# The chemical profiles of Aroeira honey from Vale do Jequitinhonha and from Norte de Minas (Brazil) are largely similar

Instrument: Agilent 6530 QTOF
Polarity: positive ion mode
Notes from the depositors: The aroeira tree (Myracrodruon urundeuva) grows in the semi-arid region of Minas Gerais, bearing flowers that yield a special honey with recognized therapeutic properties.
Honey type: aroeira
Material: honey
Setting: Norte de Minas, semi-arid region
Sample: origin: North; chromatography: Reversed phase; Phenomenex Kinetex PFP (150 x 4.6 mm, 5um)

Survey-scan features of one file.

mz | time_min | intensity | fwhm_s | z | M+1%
218.079 | 6.53 | 1.6e3 | 2 | - | -
144.081 | 6.53 | 1.5e3 | 14 | - | -
331.147 | 6.53 | 1.1e3 | 7 | - | -
303.145 | 6.53 | 9.1e2 | 15 | - | -
156.139 | 6.54 | 2.1e3 | 4 | - | -
274.108 | 6.54 | 1.3e3 | 9 | - | -
170.995 | 6.54 | 1.3e3 | 18 | - | -
246.113 | 6.55 | 3.0e3 | 14 | - | -
418.036 | 6.55 | 1.7e3 | 12 | - | -
402.064 | 6.55 | 1.5e3 | 9 | - | -
352.097 | 6.55 | 1.3e3 | 4 | - | -
137.965 | 6.55 | 1.3e3 | 37 | - | -
255.269 | 6.55 | 1.0e3 | 7 | - | -
208.097 | 6.56 | 2.7e3 | 16 | - | -
464.062 | 6.56 | 1.7e3 | 12 | - | -
280.117 | 6.56 | 1.6e3 | 6 | - | -
143.059 | 6.56 | 1.3e3 | 10 | - | -
250.109 | 6.56 | 1.2e3 | 8 | - | -
150.091 | 6.56 | 1.1e3 | 13 | - | -
412.091 | 6.56 | 1.1e3 | 9 | - | -
162.091 | 6.57 | 2.6e3 | 13 | - | -
162.130 | 6.57 | 1.7e3 | 13 | - | -
388.082 | 6.57 | 1.0e3 | 11 | - | -
127.039 | 6.58 | 2.6e3 | 11 | - | -
244.098 | 6.58 | 1.6e3 | 7 | - | -
126.949 | 6.58 | 1.3e3 | 7 | - | -
220.096 | 6.58 | 1.1e3 | 4 | - | -
135.040 | 6.58 | 1.0e3 | 3 | - | -
109.029 | 6.59 | 1.9e3 | 5 | - | -
546.144 | 6.59 | 1.2e3 | 7 | - | -
268.118 | 6.59 | 1.2e3 | 9 | - | -
112.040 | 6.59 | 1.1e3 | 5 | - | -
175.921 | 6.59 | 9.4e2 | 4 | - | -
341.121 | 6.59 | 3.6e3 | 4 | 1 | 21
501.157 | 6.59 | 1.7e3 | 7 | - | -
293.176 | 6.59 | 1.2e3 | 9 | - | -
174.091 | 6.59 | 1.1e3 | 7 | - | -
298.128 | 6.59 | 9.9e2 | 3 | - | -
152.984 | 6.59 | 9.6e2 | 4 | - | -
709.184 | 6.59 | 9.6e2 | 8 | - | -
294.124 | 6.60 | 1.4e3 | 11 | - | -
382.058 | 6.60 | 1.1e3 | 8 | - | -
144.066 | 6.60 | 9.4e2 | 4 | - | -
332.111 | 6.61 | 3.4e3 | 6 | - | -
529.153 | 6.61 | 2.4e3 | 4 | 1 | 36
693.216 | 6.61 | 2.0e3 | 9 | 1 | 37
289.120 | 6.61 | 1.6e3 | 4 | - | -
167.035 | 6.61 | 1.2e3 | 15 | - | -
382.063 | 6.61 | 1.1e3 | 7 | - | -
333.108 | 6.61 | 1.1e3 | 11 | - | -
544.110 | 6.61 | 1.0e3 | 2 | - | -
230.078 | 6.61 | 9.9e2 | 4 | - | -
553.146 | 6.61 | 9.7e2 | 7 | - | -
470.166 | 6.61 | 9.2e2 | 5 | - | -
465.158 | 6.62 | 2.1e3 | 4 | 1 | 31
331.099 | 6.62 | 2.0e3 | 4 | - | -
264.056 | 6.62 | 1.3e3 | 10 | - | -
699.229 | 6.62 | 1.1e3 | 9 | - | -
387.162 | 6.62 | 1.1e3 | 5 | - | -
230.081 | 6.62 | 1.0e3 | 6 | - | -
534.188 | 6.63 | 3.7e3 | 4 | 1 | 36
148.076 | 6.63 | 3.0e3 | 6 | - | -
520.203 | 6.63 | 2.2e3 | 3 | 1 | 37
117.058 | 6.63 | 1.5e3 | 5 | - | -
515.187 | 6.63 | 1.1e3 | 6 | 1 | 43
190.019 | 6.63 | 9.9e2 | 5 | - | -
331.143 | 6.63 | 9.8e2 | 5 | - | -
539.157 | 6.63 | 9.5e2 | 4 | - | -
556.166 | 6.63 | 9.3e2 | 4 | - | -
188.068 | 6.64 | 3.4e3 | 4 | 1 | 22
255.983 | 6.64 | 2.5e3 | 4 | - | -
353.133 | 6.64 | 2.1e3 | 4 | 1 | 35
391.096 | 6.64 | 2.0e3 | 4 | - | -
518.215 | 6.64 | 1.4e3 | 3 | - | -
250.037 | 6.64 | 1.3e3 | 4 | - | -
373.107 | 6.64 | 1.1e3 | 15 | - | -
572.144 | 6.64 | 1.0e3 | 3 | - | -
101.039 | 6.64 | 9.3e2 | 4 | - | -
569.118 | 6.64 | 9.1e2 | 4 | - | -
302.011 | 6.64 | 2.8e3 | 6 | - | -
528.143 | 6.64 | 1.7e3 | 7 | - | -
287.109 | 6.64 | 1.2e3 | 4 | - | -
474.186 | 6.64 | 1.1e3 | 7 | - | -
275.077 | 6.64 | 9.4e2 | 4 | - | -
299.115 | 6.65 | 1.1e3 | 5 | - | -
257.980 | 6.65 | 1.1e3 | 5 | - | -
109.055 | 6.66 | 1.1e3 | 6 | - | -
392.099 | 6.66 | 1.0e3 | 5 | - | -
276.054 | 6.68 | 1.6e3 | 13 | - | -
294.125 | 6.68 | 1.0e3 | 9 | - | -
104.106 | 6.68 | 1.0e3 | 3 | - | -
273.094 | 6.69 | 3.0e3 | 5 | - | -
321.141 | 6.69 | 1.9e3 | 4 | - | -
332.115 | 6.69 | 9.9e2 | 3 | - | -
464.067 | 6.70 | 1.0e3 | 7 | - | -
156.077 | 6.70 | 9.7e2 | 4 | - | -
162.088 | 6.70 | 1.3e3 | 6 | - | -
126.968 | 6.70 | 1.1e3 | 4 | - | -
190.086 | 6.70 | 9.2e2 | 4 | - | -
140.957 | 6.71 | 1.4e3 | 34 | - | -
265.023 | 6.73 | 1.5e3 | 7 | - | -
242.101 | 6.74 | 2.8e3 | 5 | - | -
255.269 | 6.74 | 1.1e3 | 6 | - | -
231.087 | 6.74 | 9.6e2 | 6 | - | -
220.118 | 6.75 | 3.3e3 | 4 | - | -
202.107 | 6.75 | 1.7e3 | 4 | - | -
279.158 | 6.75 | 1.1e3 | 7 | - | -
230.175 | 6.75 | 9.3e2 | 6 | - | -
141.002 | 6.76 | 1.4e3 | 11 | - | -
219.046 | 6.76 | 9.1e2 | 8 | - | -
234.148 | 6.77 | 1.1e3 | 6 | - | -
202.144 | 6.78 | 2.5e3 | 6 | - | -
122.968 | 6.78 | 1.2e3 | 16 | - | -
303.142 | 6.78 | 1.2e3 | 4 | - | -
297.241 | 6.79 | 1.8e3 | 30 | - | -
446.199 | 6.79 | 1.2e3 | 5 | - | -
206.117 | 6.79 | 9.2e2 | 6 | - | -
127.070 | 6.79 | 9.1e2 | 4 | - | -
207.033 | 6.80 | 1.1e3 | 20 | - | -
134.944 | 6.80 | 9.5e2 | 8 | - | -
162.131 | 6.80 | 1.4e3 | 9 | - | -
265.027 | 6.80 | 9.8e2 | 8 | - | -
353.303 | 6.80 | 9.3e2 | 18 | - | -
152.983 | 6.83 | 1.4e3 | 4 | - | -
382.147 | 6.83 | 1.2e3 | 13 | - | -
126.969 | 6.83 | 1.1e3 | 15 | - | -
258.125 | 6.83 | 1.1e3 | 5 | - | -
274.118 | 6.84 | 2.5e3 | 4 | - | -
156.077 | 6.84 | 2.0e3 | 6 | - | -
166.084 | 6.84 | 1.6e3 | 4 | - | -
342.105 | 6.84 | 1.3e3 | 4 | - | -
230.128 | 6.85 | 1.8e3 | 5 | - | -
256.110 | 6.85 | 1.6e3 | 4 | - | -
230.173 | 6.85 | 9.5e2 | 13 | - | -
153.138 | 6.86 | 1.5e3 | 9 | - | -
175.921 | 6.86 | 1.5e3 | 4 | - | -
120.909 | 6.86 | 1.1e3 | 4 | - | -
216.978 | 6.86 | 1.0e3 | 23 | - | -
191.118 | 6.86 | 2.4e3 | 3 | - | -
134.893 | 6.86 | 1.3e3 | 30 | - | -
148.076 | 6.86 | 1.1e3 | 4 | - | -
122.055 | 6.86 | 9.8e2 | 9 | - | -
114.954 | 6.86 | 9.6e2 | 3 | - | -
173.107 | 6.87 | 1.6e3 | 4 | - | -
109.030 | 6.87 | 1.5e3 | 7 | - | -
132.044 | 6.88 | 2.9e3 | 6 | - | -
268.120 | 6.88 | 9.5e2 | 9 | - | -
221.092 | 6.89 | 2.3e3 | 12 | - | -
267.141 | 6.89 | 2.1e3 | 4 | - | -
298.130 | 6.89 | 1.9e3 | 6 | - | -
303.148 | 6.89 | 1.1e3 | 11 | - | -
279.161 | 6.89 | 1.0e3 | 9 | - | -
298.128 | 6.90 | 2.2e3 | 5 | - | -
188.072 | 6.90 | 1.2e3 | 4 | - | -
333.180 | 6.91 | 2.2e3 | 3 | - | -
205.095 | 6.91 | 1.3e3 | 4 | - | -
109.028 | 6.91 | 1.0e3 | 15 | - | -
174.990 | 6.91 | 9.3e2 | 8 | - | -
136.076 | 6.91 | 3.2e3 | 4 | - | -
158.060 | 6.91 | 2.8e3 | 12 | - | -
244.942 | 6.91 | 1.8e3 | 54 | - | -
146.061 | 6.91 | 1.8e3 | 5 | - | -
315.106 | 6.91 | 1.0e3 | 4 | - | -
176.089 | 6.92 | 1.1e3 | 6 | - | -
160.076 | 6.93 | 2.8e3 | 8 | - | -
202.144 | 6.94 | 1.3e3 | 4 | - | -
111.044 | 6.94 | 1.2e3 | 9 | - | -
187.151 | 6.94 | 9.2e2 | 7 | - | -
121.029 | 6.95 | 2.6e3 | 60 | - | -
149.062 | 6.95 | 1.9e3 | 7 | - | -
414.269 | 6.95 | 1.4e3 | 19 | - | -
441.802 | 6.95 | 1.3e3 | 19 | - | -
129.102 | 6.95 | 1.2e3 | 14 | - | -
150.112 | 6.95 | 1.1e3 | 12 | - | -
137.059 | 6.95 | 1.0e3 | 4 | - | -
233.139 | 6.95 | 9.9e2 | 9 | - | -
543.185 | 6.96 | 1.4e3 | 2 | - | -
134.942 | 6.96 | 9.9e2 | 7 | - | -
341.122 | 6.97 | 1.7e3 | 4 | 1 | 27
329.174 | 6.97 | 1.5e3 | 10 | - | -
250.106 | 6.97 | 1.1e3 | 4 | - | -
264.127 | 6.98 | 1.1e3 | 6 | - | -
176.071 | 6.98 | 9.6e2 | 5 | - | -
122.056 | 6.98 | 9.3e2 | 7 | - | -
204.063 | 6.98 | 9.2e2 | 5 | - | -
146.060 | 6.99 | 1.3e3 | 15 | - | -
307.126 | 6.99 | 1.3e3 | 7 | - | -
159.064 | 6.99 | 9.8e2 | 8 | - | -
144.102 | 6.99 | 9.8e2 | 12 | - | -
120.953 | 7.00 | 1.7e3 | 35 | - | -
441.296 | 7.00 | 1.0e3 | 14 | - | -
123.099 | 7.01 | 1.0e3 | 11 | - | -
162.128 | 7.01 | 9.1e2 | 3 | - | -
122.052 | 7.02 | 1.1e3 | 5 | - | -
105.035 | 7.02 | 1.1e3 | 19 | - | -
122.969 | 7.02 | 1.3e3 | 15 | - | -
353.300 | 7.02 | 1.0e3 | 4 | - | -
170.997 | 7.03 | 1.3e3 | 34 | - | -
326.158 | 7.04 | 1.1e3 | 4 | - | -
227.125 | 7.04 | 9.1e2 | 5 | - | -
